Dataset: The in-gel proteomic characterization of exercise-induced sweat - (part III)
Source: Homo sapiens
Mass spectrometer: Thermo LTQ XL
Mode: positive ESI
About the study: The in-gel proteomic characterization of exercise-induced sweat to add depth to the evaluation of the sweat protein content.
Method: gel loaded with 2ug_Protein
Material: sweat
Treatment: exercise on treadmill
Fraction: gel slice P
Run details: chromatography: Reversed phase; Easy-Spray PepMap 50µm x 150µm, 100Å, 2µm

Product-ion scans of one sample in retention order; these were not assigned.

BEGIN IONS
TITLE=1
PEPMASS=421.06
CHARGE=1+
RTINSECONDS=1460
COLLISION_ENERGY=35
178.07 2
210.04 100
371.89 5
384.84 2
393.29 3
402.46 3
403.32 15
404.09 30
411.32 2
412.19 2
END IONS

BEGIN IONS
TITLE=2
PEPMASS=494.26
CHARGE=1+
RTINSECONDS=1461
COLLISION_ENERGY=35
195.15 3
212.14 2
324.18 27
377.21 3
379.20 4
395.20 42
396.51 2
397.30 5
466.31 100
476.31 6
END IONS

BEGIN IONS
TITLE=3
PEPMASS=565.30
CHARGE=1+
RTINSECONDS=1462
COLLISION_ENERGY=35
195.08 8
324.21 29
377.23 8
395.26 50
466.29 27
468.26 8
476.36 8
494.26 28
537.38 100
547.31 35
END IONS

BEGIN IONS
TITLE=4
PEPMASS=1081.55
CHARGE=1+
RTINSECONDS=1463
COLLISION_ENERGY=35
665.42 100
676.38 30
772.51 36
789.56 46
790.48 31
807.42 48
867.45 50
1037.63 51
1063.56 56
1064.69 64
END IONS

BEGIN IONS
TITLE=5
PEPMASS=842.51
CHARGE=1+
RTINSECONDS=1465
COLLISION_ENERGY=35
255.29 12
272.16 13
436.22 38
454.21 17
535.23 24
553.38 22
798.61 68
812.69 15
824.65 100
825.69 12
END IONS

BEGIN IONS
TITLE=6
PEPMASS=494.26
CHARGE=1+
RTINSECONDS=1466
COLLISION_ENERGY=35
195.20 2
212.11 3
324.19 27
377.25 3
379.24 4
395.21 44
396.37 3
397.26 5
466.28 100
476.32 7
END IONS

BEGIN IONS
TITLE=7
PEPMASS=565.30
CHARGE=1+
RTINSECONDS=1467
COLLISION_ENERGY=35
195.10 7
212.14 7
324.16 31
395.21 49
466.25 29
476.23 11
494.21 27
520.30 8
537.40 100
547.34 29
END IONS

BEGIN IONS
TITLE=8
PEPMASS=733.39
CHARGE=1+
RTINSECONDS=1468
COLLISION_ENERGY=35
244.15 45
245.17 26
262.14 52
357.28 17
359.14 20
377.25 100
462.24 15
490.19 24
715.58 29
716.44 47
END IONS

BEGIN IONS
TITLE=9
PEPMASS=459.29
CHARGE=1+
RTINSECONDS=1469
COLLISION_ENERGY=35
147.11 17
171.07 20
197.07 22
218.11 44
242.06 75
268.04 15
285.28 45
289.15 100
313.11 51
424.31 19
END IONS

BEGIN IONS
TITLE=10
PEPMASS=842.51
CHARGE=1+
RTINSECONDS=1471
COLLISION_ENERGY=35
272.24 14
436.19 43
454.27 20
535.18 24
553.41 20
571.40 14
798.56 72
812.60 17
824.62 100
825.60 14
END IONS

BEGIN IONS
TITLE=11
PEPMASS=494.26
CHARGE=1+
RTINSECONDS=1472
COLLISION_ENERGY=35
195.12 3
212.10 2
324.20 26
377.23 3
379.34 4
395.25 42
396.47 3
397.41 4
466.31 100
476.32 7
END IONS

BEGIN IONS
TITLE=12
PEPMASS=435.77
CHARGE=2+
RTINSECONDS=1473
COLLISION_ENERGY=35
399.19 2
426.89 18
472.41 6
571.50 2
672.57 18
673.65 2
725.56 3
743.50 100
744.60 11
771.65 2
END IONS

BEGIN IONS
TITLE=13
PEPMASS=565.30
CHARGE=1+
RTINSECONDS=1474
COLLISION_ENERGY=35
195.07 8
324.13 33
395.23 50
466.24 29
468.26 8
476.22 11
493.83 9
494.45 19
537.42 100
547.41 31
END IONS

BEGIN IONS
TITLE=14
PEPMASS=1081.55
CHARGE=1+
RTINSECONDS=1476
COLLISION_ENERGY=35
665.39 100
676.28 31
772.46 30
789.53 51
790.49 32
807.39 58
867.55 39
1037.66 46
1063.61 57
1064.70 60
END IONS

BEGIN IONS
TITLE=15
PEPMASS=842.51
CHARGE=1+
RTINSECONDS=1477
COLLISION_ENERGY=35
255.22 13
272.21 16
436.18 44
454.23 22
535.29 29
553.30 22
798.61 79
812.61 16
824.64 100
825.63 19
END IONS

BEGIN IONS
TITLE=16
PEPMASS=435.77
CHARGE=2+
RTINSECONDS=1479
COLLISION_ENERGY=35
399.23 2
426.20 2
426.87 15
472.32 5
571.48 3
672.50 16
725.47 3
743.56 100
744.56 7
771.53 2
END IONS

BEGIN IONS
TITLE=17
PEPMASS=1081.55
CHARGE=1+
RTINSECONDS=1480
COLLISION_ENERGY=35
665.41 100
676.41 36
772.48 34
789.53 52
790.52 32
807.47 52
867.53 47
1037.61 42
1063.61 61
1064.68 48
END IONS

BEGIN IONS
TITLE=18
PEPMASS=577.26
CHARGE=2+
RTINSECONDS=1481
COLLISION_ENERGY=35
382.46 19
401.96 6
410.76 5
437.46 52
446.40 91
504.22 11
513.44 52
559.48 15
568.49 100
1025.57 5
END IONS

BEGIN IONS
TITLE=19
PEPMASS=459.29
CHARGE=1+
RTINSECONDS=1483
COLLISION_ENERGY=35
147.15 17
171.01 22
197.08 21
218.13 43
242.04 80
285.13 53
289.17 100
313.17 54
383.01 26
424.21 23
END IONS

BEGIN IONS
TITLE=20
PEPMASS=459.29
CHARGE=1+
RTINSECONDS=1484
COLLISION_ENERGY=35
170.98 19
197.04 23
218.11 45
242.10 79
285.10 52
289.19 100
313.28 49
382.97 32
424.31 24
441.24 20
END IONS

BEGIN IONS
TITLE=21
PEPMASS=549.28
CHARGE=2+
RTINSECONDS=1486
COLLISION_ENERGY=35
316.03 14
385.19 36
391.71 22
489.83 11
531.24 13
539.72 10
540.34 34
685.44 100
782.46 13
809.45 10
END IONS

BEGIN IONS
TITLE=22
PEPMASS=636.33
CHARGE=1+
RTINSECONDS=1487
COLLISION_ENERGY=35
324.26 59
395.20 32
466.25 38
475.11 20
494.41 65
537.30 25
547.49 20
565.38 53
608.52 93
618.37 100
END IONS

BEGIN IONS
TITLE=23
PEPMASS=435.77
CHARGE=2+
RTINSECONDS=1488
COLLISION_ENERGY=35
241.94 2
399.24 2
426.90 16
472.41 5
571.45 2
672.45 16
725.52 3
743.54 100
744.55 4
771.55 2
END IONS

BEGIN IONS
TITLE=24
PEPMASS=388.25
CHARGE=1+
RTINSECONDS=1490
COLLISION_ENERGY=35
129.07 44
130.05 13
147.09 32
171.04 15
200.11 40
218.12 100
241.95 18
289.18 30
353.25 11
370.28 14
END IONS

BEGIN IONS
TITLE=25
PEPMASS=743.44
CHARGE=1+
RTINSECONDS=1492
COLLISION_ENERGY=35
255.27 24
272.20 14
320.20 20
337.08 15
436.13 18
454.27 13
699.53 52
713.54 9
725.55 100
726.61 13
END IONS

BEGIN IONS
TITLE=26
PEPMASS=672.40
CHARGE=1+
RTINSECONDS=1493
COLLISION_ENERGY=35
255.11 37
270.20 7
272.15 11
543.46 6
593.53 6
628.48 100
642.62 6
653.92 7
654.55 29
655.46 15
END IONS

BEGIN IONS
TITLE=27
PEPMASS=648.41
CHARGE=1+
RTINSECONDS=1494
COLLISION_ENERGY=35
275.18 30
329.12 13
374.27 18
389.26 15
417.20 16
422.27 100
445.19 18
474.31 22
502.25 11
630.34 23
END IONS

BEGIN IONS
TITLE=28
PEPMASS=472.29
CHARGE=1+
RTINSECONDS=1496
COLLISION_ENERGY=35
140.00 7
158.15 9
175.09 17
212.11 13
255.07 100
272.20 36
280.24 6
442.37 16
454.30 25
455.34 10
END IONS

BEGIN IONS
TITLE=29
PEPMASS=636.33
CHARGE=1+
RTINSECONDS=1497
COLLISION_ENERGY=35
324.21 44
395.34 23
466.37 21
494.32 62
537.41 18
547.38 19
565.41 42
608.42 100
617.52 20
618.34 70
END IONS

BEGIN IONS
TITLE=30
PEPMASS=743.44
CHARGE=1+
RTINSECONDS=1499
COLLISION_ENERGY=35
255.15 25
272.16 14
320.13 19
337.09 14
436.16 17
454.30 13
699.48 52
713.63 9
725.52 100
726.51 14
END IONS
